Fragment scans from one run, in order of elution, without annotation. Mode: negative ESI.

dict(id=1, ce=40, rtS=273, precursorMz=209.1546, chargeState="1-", mass_to_charge=[90.0974, 201.0711, 202.0788, 202.8715, 202.9782, 203.0866, 209.1552], intensity=[39, 383, 1000, 28, 46, 908, 331])

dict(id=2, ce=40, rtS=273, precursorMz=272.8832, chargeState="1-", mass_to_charge=[105.0195, 116.9287, 201.0714, 202.0788, 203.0871, 236.8634, 254.8741, 272.8837], intensity=[47, 1000, 171, 443, 411, 35, 37, 237])

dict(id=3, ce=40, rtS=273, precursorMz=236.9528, mass_to_charge=[59.0139, 60.0173, 79.9574, 99.9258, 100.9338, 116.9287, 133.9678, 162.9157, 177.9031, 177.9583, 201.0716, 202.0788, 203.0870], intensity=[826, 79, 70, 26, 25, 1000, 45, 42, 22, 33, 97, 203, 193])

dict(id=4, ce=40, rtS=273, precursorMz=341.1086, mass_to_charge=[59.0140, 67.0786, 89.0250, 183.9915, 201.0719, 202.0788, 202.8577, 202.9780, 203.0868, 306.9835], intensity=[50, 39, 38, 35, 375, 1000, 37, 38, 988, 39])

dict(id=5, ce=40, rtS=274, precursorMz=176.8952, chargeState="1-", mass_to_charge=[59.0141, 76.9700, 159.8931, 176.8955], intensity=[183, 276, 206, 1000])

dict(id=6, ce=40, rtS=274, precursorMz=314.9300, mass_to_charge=[116.9288, 145.0626, 147.0674, 194.9071, 201.0717, 202.0788, 203.0872, 222.8823, 314.9346], intensity=[1000, 33, 53, 59, 244, 506, 502, 33, 32])

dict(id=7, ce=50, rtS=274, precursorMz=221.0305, mass_to_charge=[59.0141, 115.8816, 178.9833, 201.0188, 201.0712, 202.0788, 203.0872, 221.0303], intensity=[34, 25, 235, 34, 431, 932, 1000, 63])

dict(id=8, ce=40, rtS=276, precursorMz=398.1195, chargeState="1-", mass_to_charge=[59.0139, 78.9597, 88.0063, 136.1565, 141.0172, 201.0721, 202.0788, 203.0508, 203.0870, 242.0804, 297.2576], intensity=[1000, 39, 21, 24, 543, 297, 857, 30, 837, 49, 22])

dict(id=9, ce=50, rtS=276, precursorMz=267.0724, mass_to_charge=[78.9592, 87.0091, 110.9855, 185.0228, 201.0714, 202.0788, 203.0869], intensity=[96, 32, 57, 98, 401, 981, 1000])

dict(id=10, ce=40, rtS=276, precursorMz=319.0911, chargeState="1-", mass_to_charge=[59.0141, 61.9884, 201.0347, 201.0717, 202.0536, 202.0788, 202.9788, 203.0576, 203.0869, 236.9705, 237.0917], intensity=[63, 1000, 23, 297, 25, 743, 23, 26, 748, 26, 46])

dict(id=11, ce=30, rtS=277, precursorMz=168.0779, mass_to_charge=[78.9591, 168.0790], intensity=[1000, 31])

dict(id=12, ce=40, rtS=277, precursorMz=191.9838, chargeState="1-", mass_to_charge=[52.6049, 59.0139, 59.6954, 132.9707, 176.9610], intensity=[50, 1000, 47, 134, 124])

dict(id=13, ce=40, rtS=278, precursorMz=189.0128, mass_to_charge=[61.9884, 74.0249, 104.0355, 189.0128], intensity=[1000, 56, 124, 30])

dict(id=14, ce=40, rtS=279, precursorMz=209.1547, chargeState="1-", mass_to_charge=[55.9132, 193.1638, 201.0286, 201.0717, 202.0788, 203.0870, 209.1552], intensity=[28, 32, 26, 528, 916, 1000, 366])

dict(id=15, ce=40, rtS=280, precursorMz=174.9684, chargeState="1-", mass_to_charge=[59.0140, 68.9602, 101.9525, 108.9909, 142.1660, 145.0623, 145.9417, 156.9443], intensity=[578, 311, 587, 763, 382, 915, 739, 1000])

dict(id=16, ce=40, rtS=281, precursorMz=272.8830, mass_to_charge=[104.0356, 116.9287, 145.0620, 146.0653, 201.0719, 202.0788, 202.9789, 203.0873, 236.8634, 254.8727, 272.8838], intensity=[57, 1000, 26, 57, 302, 641, 26, 601, 30, 36, 217])

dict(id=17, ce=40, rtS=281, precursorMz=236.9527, mass_to_charge=[59.0139, 60.0172, 79.9576, 89.9785, 99.9263, 100.9336, 116.9286, 133.9680, 162.9165, 177.9033, 177.9584, 201.0720, 202.0788, 203.0870], intensity=[990, 97, 29, 39, 29, 25, 1000, 58, 47, 28, 46, 135, 319, 321])

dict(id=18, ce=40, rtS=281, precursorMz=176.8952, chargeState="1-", mass_to_charge=[59.0141, 76.9705, 159.8934, 176.8959], intensity=[226, 374, 157, 1000])

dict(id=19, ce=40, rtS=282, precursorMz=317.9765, mass_to_charge=[59.0139, 191.9845, 201.0714, 202.0560, 202.0788, 203.0870, 235.9734], intensity=[521, 56, 479, 78, 1000, 957, 201])

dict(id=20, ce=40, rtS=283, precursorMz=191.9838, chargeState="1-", mass_to_charge=[59.0139, 62.1071, 127.7885, 132.9706, 149.7548, 176.9595], intensity=[1000, 43, 38, 102, 37, 73])

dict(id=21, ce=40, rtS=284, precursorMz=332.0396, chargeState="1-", mass_to_charge=[86.9388, 100.9422, 127.9291, 139.9656, 140.9733, 154.9767, 155.9843, 183.9792, 201.0716, 202.0788, 203.0871, 226.0144, 228.0289, 247.0239, 272.0188, 282.0190, 290.0293, 332.0398], intensity=[127, 85, 99, 97, 84, 81, 273, 257, 382, 1000, 956, 83, 494, 122, 86, 75, 837, 193])

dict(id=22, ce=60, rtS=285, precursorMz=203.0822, mass_to_charge=[58.8973, 58.9582, 59.0139, 61.9890, 194.9530, 201.0716], intensity=[43, 42, 1000, 67, 60, 621])

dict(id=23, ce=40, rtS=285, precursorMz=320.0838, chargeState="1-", mass_to_charge=[56.9366, 113.0723, 127.0517, 137.0340, 141.0651, 150.0177, 167.0444, 201.0715, 202.0788, 203.0488, 203.0869, 220.0706, 223.7865, 233.2664, 238.0812, 238.1091, 302.0736, 320.0859], intensity=[34, 77, 32, 35, 72, 65, 167, 419, 1000, 40, 960, 483, 36, 33, 725, 50, 50, 80])

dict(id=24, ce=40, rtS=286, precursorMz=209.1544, mass_to_charge=[97.9919, 201.0715, 202.0554, 202.0788, 203.0871, 209.1545], intensity=[26, 338, 28, 1000, 854, 293])

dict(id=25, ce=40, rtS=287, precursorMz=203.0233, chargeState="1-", mass_to_charge=[59.0139, 61.9886, 161.0133, 201.0713, 203.0229], intensity=[1000, 105, 47, 490, 180])

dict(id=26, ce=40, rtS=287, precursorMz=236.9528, mass_to_charge=[59.0139, 60.0173, 79.9575, 89.9784, 99.9261, 100.9338, 116.9288, 133.9680, 162.9158, 177.9588, 192.9853, 201.0716, 202.0788, 203.0870], intensity=[1000, 93, 21, 30, 23, 20, 901, 69, 39, 40, 26, 99, 239, 204])

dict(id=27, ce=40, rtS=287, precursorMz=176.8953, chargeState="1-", mass_to_charge=[71.0877, 76.9703, 159.8934, 176.8954], intensity=[87, 128, 260, 1000])

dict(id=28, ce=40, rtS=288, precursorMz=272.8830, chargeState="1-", mass_to_charge=[116.9287, 201.0715, 202.0788, 203.0870, 236.8630, 254.8738, 272.8834], intensity=[1000, 130, 333, 296, 26, 31, 219])

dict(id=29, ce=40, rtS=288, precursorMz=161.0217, mass_to_charge=[59.0140, 66.0099, 116.9286, 117.9291, 118.0161, 118.9256, 142.9249, 145.0271, 161.0220], intensity=[20, 50, 1000, 42, 71, 62, 178, 50, 159])

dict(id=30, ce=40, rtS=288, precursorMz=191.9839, mass_to_charge=[59.0139, 132.9709, 174.9012, 176.9605], intensity=[1000, 118, 44, 93])

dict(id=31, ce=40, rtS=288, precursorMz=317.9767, mass_to_charge=[59.0139, 64.0533, 191.9852, 201.0717, 202.0788, 203.0869, 235.9731], intensity=[429, 34, 53, 371, 999, 1000, 194])

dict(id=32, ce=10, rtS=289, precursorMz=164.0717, mass_to_charge=[147.0454, 164.0714], intensity=[310, 1000])

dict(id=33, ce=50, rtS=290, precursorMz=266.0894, mass_to_charge=[125.9136, 134.0480, 201.0715, 202.0788, 202.9758, 203.0869, 224.1511], intensity=[25, 42, 441, 1000, 31, 931, 26])

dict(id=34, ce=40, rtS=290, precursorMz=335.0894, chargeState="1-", mass_to_charge=[79.9575, 136.0081, 163.0321, 191.0495, 201.0716, 202.0788, 203.0870, 208.0525, 209.0603, 253.0865, 253.1187, 291.0648], intensity=[117, 58, 30, 37, 301, 767, 889, 110, 1000, 508, 28, 38])

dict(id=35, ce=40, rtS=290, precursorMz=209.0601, mass_to_charge=[79.9574, 80.9653, 93.9727, 106.9803, 136.0076, 191.0498, 201.0714, 202.0788, 203.0870, 209.0603], intensity=[699, 106, 36, 22, 258, 101, 323, 842, 775, 1000])

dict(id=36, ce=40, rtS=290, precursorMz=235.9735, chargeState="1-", mass_to_charge=[59.0138, 60.0172, 99.9260, 100.9335, 116.9286, 133.9681, 162.9160, 177.9035, 177.9579, 201.0717, 202.0788, 203.0867], intensity=[607, 46, 24, 24, 1000, 29, 37, 24, 29, 66, 149, 146])

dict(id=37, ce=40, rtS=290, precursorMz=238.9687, mass_to_charge=[59.0139, 61.9885, 74.9908, 91.0221, 93.0015, 115.9208, 116.9287, 117.9293, 118.9260, 142.9246, 149.0099, 154.0631, 194.9067, 201.0715, 202.0788, 203.0873, 219.0836, 223.0283], intensity=[510, 29, 33, 33, 35, 39, 482, 62, 146, 32, 33, 60, 139, 427, 1000, 881, 37, 451])

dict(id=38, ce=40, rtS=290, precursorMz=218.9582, mass_to_charge=[59.0140, 100.9339, 115.9556, 116.9289, 134.9226, 144.9066, 159.9453, 162.9159, 174.9683, 176.8968, 177.9037, 178.9107, 200.9330, 201.0712, 201.8517, 202.0414, 202.0788, 203.0869], intensity=[91, 87, 100, 43, 25, 71, 109, 301, 56, 27, 78, 135, 86, 461, 63, 24, 975, 1000])

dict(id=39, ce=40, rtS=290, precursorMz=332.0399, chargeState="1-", mass_to_charge=[183.9805, 201.0716, 202.0788, 202.9780, 203.0522, 203.0866, 219.0817, 228.0295, 290.0302, 311.3484], intensity=[29, 452, 977, 32, 33, 1000, 29, 55, 104, 26])

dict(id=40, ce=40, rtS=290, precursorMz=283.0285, mass_to_charge=[58.9201, 59.0138, 72.9527, 78.9592, 118.9700, 200.9548, 201.0256, 201.0715, 202.0788, 203.0869, 219.7715, 225.0090], intensity=[22, 193, 22, 76, 28, 81, 206, 422, 980, 1000, 23, 28])

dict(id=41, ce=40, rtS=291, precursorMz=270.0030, mass_to_charge=[59.0294, 93.0459, 110.9499, 163.9770, 165.9929, 180.0082, 181.9882, 188.0449, 201.0712, 202.0788, 203.0518, 203.0871, 221.9848, 223.9963, 270.0030], intensity=[27, 34, 31, 72, 68, 45, 28, 33, 379, 998, 33, 1000, 27, 35, 35])

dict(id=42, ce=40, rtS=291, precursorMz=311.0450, mass_to_charge=[60.9520, 65.8916, 75.9107, 201.0713, 201.0931, 202.0788, 202.9777, 203.0871, 208.0531, 209.0602, 253.0873, 267.0190, 311.0463], intensity=[22, 24, 26, 458, 39, 1000, 52, 965, 30, 248, 60, 125, 36])

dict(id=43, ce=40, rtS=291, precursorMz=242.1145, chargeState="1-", mass_to_charge=[78.9592, 127.0523, 145.0624, 168.0434, 201.0713, 202.0569, 202.0788, 203.0870, 219.0823, 224.1056, 242.1147], intensity=[132, 43, 46, 52, 394, 28, 968, 1000, 29, 25, 32])

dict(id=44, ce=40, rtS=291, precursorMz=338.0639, mass_to_charge=[61.9884, 79.9576, 201.0715, 202.0788, 203.0872, 209.0600, 294.0376, 331.7444], intensity=[55, 36, 425, 1000, 986, 111, 77, 25])

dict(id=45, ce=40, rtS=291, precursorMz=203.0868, mass_to_charge=[59.0139, 61.9886, 159.0326, 201.0712, 203.0870], intensity=[782, 119, 43, 481, 1000])

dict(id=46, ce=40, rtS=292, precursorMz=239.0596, mass_to_charge=[59.0139, 61.0183, 74.9910, 91.0222, 115.9212, 116.9286, 117.9290, 118.9260, 135.9655, 149.0107, 154.0633, 194.9064, 201.0258, 201.0714, 202.0788, 202.9782, 203.0869, 223.0285], intensity=[485, 30, 41, 48, 51, 420, 52, 149, 27, 26, 43, 134, 28, 461, 1000, 35, 965, 506])

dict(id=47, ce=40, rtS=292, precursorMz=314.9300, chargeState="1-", mass_to_charge=[116.9284, 170.8163, 192.8901, 193.2343, 201.0303, 201.0711, 202.0556, 202.0788, 202.9798, 203.0277, 203.0522, 203.0868, 223.1569, 269.1401, 283.9957], intensity=[419, 22, 22, 26, 26, 447, 53, 975, 23, 21, 29, 1000, 24, 26, 25])

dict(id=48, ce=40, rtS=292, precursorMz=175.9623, mass_to_charge=[59.0141, 87.9829, 106.3586, 131.9733], intensity=[1000, 985, 487, 618])

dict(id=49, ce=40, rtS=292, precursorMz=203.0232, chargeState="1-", mass_to_charge=[59.0139, 60.0172, 61.0182, 61.9885, 90.0728, 159.0327, 161.0129, 164.0229, 172.8509, 201.0714, 203.0237], intensity=[1000, 31, 36, 111, 26, 30, 40, 28, 32, 354, 188])

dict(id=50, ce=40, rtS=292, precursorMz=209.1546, mass_to_charge=[60.9252, 79.9574, 80.9653, 136.0077, 201.0711, 202.0788, 202.9783, 203.0869, 209.1550], intensity=[35, 287, 56, 95, 447, 1000, 49, 980, 226])

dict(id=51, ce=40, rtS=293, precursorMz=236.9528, mass_to_charge=[59.0140, 60.0173, 99.9259, 100.9341, 116.9288, 133.9679, 162.9164, 177.9585, 201.0722, 202.0788, 203.0873], intensity=[636, 50, 30, 23, 1000, 38, 47, 27, 51, 103, 111])

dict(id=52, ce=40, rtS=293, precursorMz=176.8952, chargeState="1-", mass_to_charge=[57.0698, 58.9697, 59.0142, 76.9703, 90.8848, 159.8933, 176.8955], intensity=[71, 77, 74, 249, 64, 137, 1000])

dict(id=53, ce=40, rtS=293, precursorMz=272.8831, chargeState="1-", mass_to_charge=[116.9287, 201.0718, 202.0788, 203.0872, 236.8629, 254.8721, 272.8836], intensity=[1000, 112, 249, 221, 31, 43, 231])

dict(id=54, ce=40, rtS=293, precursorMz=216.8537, mass_to_charge=[59.0139, 99.9262, 116.9286, 174.9926, 199.8511, 201.0718, 202.0788, 202.9785, 203.0869, 216.8539], intensity=[1000, 46, 786, 347, 893, 255, 566, 22, 573, 657])

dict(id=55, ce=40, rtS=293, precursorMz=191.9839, mass_to_charge=[59.0139, 72.9363, 132.9709, 170.8321, 176.9614], intensity=[1000, 37, 115, 40, 110])

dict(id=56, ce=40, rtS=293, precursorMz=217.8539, mass_to_charge=[59.0140, 114.9578, 116.9291, 117.9291, 158.9469, 200.8515, 201.0712, 202.0788, 203.0492, 203.0872, 213.0056, 217.8547], intensity=[124, 79, 143, 157, 71, 338, 479, 1000, 37, 977, 37, 247])

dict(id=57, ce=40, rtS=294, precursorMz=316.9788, mass_to_charge=[59.0139, 116.9289, 141.0190, 176.8969, 201.0715, 202.0788, 203.0872, 229.1619, 234.9766], intensity=[323, 145, 32, 33, 341, 1000, 904, 69, 108])

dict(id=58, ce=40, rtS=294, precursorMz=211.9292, mass_to_charge=[53.9703, 59.0140, 64.9704, 81.0821, 108.9268, 141.0018, 152.9161, 167.9273, 169.9097, 185.9403, 201.0718, 202.0788, 203.0870], intensity=[45, 111, 56, 34, 51, 63, 118, 62, 50, 74, 353, 1000, 976])

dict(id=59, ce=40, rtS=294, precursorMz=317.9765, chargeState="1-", mass_to_charge=[59.0139, 201.0305, 201.0716, 202.0788, 203.0871, 235.9745], intensity=[396, 31, 415, 922, 1000, 155])

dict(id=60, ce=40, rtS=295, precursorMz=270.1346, mass_to_charge=[93.0458, 114.9345, 163.9769, 165.9927, 180.0064, 190.9146, 201.0717, 202.0788, 203.0870, 223.9979, 226.0136, 242.1032, 270.1359], intensity=[50, 45, 85, 90, 31, 25, 414, 978, 1000, 67, 53, 26, 34])

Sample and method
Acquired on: Thermo Orbitrap Exploris 120
Sample: run type: pooled QC; chromatography: HILIC; Atlantis Premier BEH Z-HILIC Column (2.1 × 100 mm, 1.7 μm); material: Colon
Project: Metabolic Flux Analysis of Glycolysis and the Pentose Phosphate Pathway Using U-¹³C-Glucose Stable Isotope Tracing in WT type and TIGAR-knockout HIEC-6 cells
